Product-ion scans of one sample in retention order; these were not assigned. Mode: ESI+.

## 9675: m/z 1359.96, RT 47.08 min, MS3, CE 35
478.3950: 999
1176.6062: 781
1179.4165: 580
1311.0328: 575
1156.1738: 504
1307.3612: 441
1035.3878: 390
928.6473: 377
665.4512: 368
572.8892: 273
961.4392: 245
906.5721: 149

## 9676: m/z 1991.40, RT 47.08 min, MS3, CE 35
1958.9041: 999
1955.5154: 339
1978.6194: 180
1960.2146: 176
1957.1597: 134
1981.2354: 112
1985.2231: 106
1964.3352: 100
1976.6731: 73
1991.4148: 69
1937.8586: 69
1900.9785: 60
1899.7163: 57
1983.4724: 55
1987.1396: 52
1889.1252: 51
1940.1462: 46
1922.4614: 46

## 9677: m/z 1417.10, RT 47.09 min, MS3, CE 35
844.1504: 999
1351.3732: 915
591.2048: 870
1025.1462: 834
1075.6157: 829
1043.8525: 702
1042.9052: 467
1352.0365: 455
1378.1018: 291
655.0264: 247
1139.8368: 203

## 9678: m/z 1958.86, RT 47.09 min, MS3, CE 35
1938.7363: 999
1950.8787: 719
1945.9526: 651
1891.4360: 345
1954.1116: 332
1888.7495: 278
1908.1460: 186
1942.2351: 130
1845.5066: 96
1944.5754: 85
1935.9741: 77
1926.1794: 75
1928.0322: 74
1893.2747: 69
1935.2429: 66
1880.9639: 59
1949.5154: 56
1956.1768: 53

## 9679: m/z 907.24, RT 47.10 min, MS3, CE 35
889.8849: 999
761.7060: 717
641.5966: 526
817.2991: 428
733.0172: 410
658.4078: 254
305.2286: 248
755.0002: 218
762.6967: 205
474.5966: 202
885.9534: 200
531.4388: 178
389.1774: 164
643.5339: 161
743.5421: 158
868.4584: 133
708.5875: 131
758.3343: 129

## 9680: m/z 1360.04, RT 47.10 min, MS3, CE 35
1342.6318: 999
1042.3655: 590
679.5319: 414
1155.7449: 321
1254.5444: 293
1247.7642: 231
963.5941: 228
1220.7452: 202
1255.7378: 151
906.6937: 145
928.2994: 137
630.3284: 115
1180.0042: 109
845.6713: 105
1197.6025: 104
433.1113: 103
907.3726: 101
1219.7291: 86

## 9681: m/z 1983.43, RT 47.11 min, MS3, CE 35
1952.0684: 999
1967.4553: 913
1916.3660: 823
1968.4192: 643
1965.8682: 605
1979.4517: 508
1978.0383: 448
1941.8008: 310
1891.7148: 287
1977.0801: 235
1955.1108: 219
1914.2156: 205
1895.3687: 185
1950.3989: 185
1901.4861: 177
1910.5515: 165
1975.8586: 150
1900.6790: 118

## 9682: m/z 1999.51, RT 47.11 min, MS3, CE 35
1988.8059: 999
1937.3933: 485
1996.5461: 308
1965.2708: 245
1974.1292: 189
1977.1853: 186
1789.1072: 186
1961.1184: 185
1984.5322: 185
1949.5879: 167
1938.9480: 155
1957.9448: 152
1940.9226: 139
1997.4717: 133
1952.3367: 132
1980.8445: 129
1991.6365: 118
1953.2087: 116

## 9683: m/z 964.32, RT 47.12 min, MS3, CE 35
663.2433: 999
475.7918: 834

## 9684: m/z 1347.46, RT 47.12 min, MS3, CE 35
568.2874: 999
1328.5771: 276
1318.2083: 127

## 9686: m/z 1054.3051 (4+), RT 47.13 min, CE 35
1982.3026: 999
1972.6693: 966
1995.0956: 955
907.3165: 900
1360.0317: 882
1943.7987: 682
1989.9031: 561
1947.3561: 538
1939.3538: 495
1945.1199: 473
1993.9899: 469
1925.8534: 413
1895.0778: 387
1201.7075: 387
1998.1002: 380
1903.7377: 379
1916.2714: 349
963.7217: 303

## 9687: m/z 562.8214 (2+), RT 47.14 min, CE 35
827.4905: 999
880.6276: 333
298.1976: 163
245.1266: 91
639.4815: 90
752.5173: 73
199.1103: 63
253.1738: 51

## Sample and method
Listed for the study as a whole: food metagenome, blank sample
MS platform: LTQ-FT (Thermo Fisher Scientific)
Run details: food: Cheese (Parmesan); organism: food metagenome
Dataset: Untargeted metabolome analysis of foods using LC-MS (1)
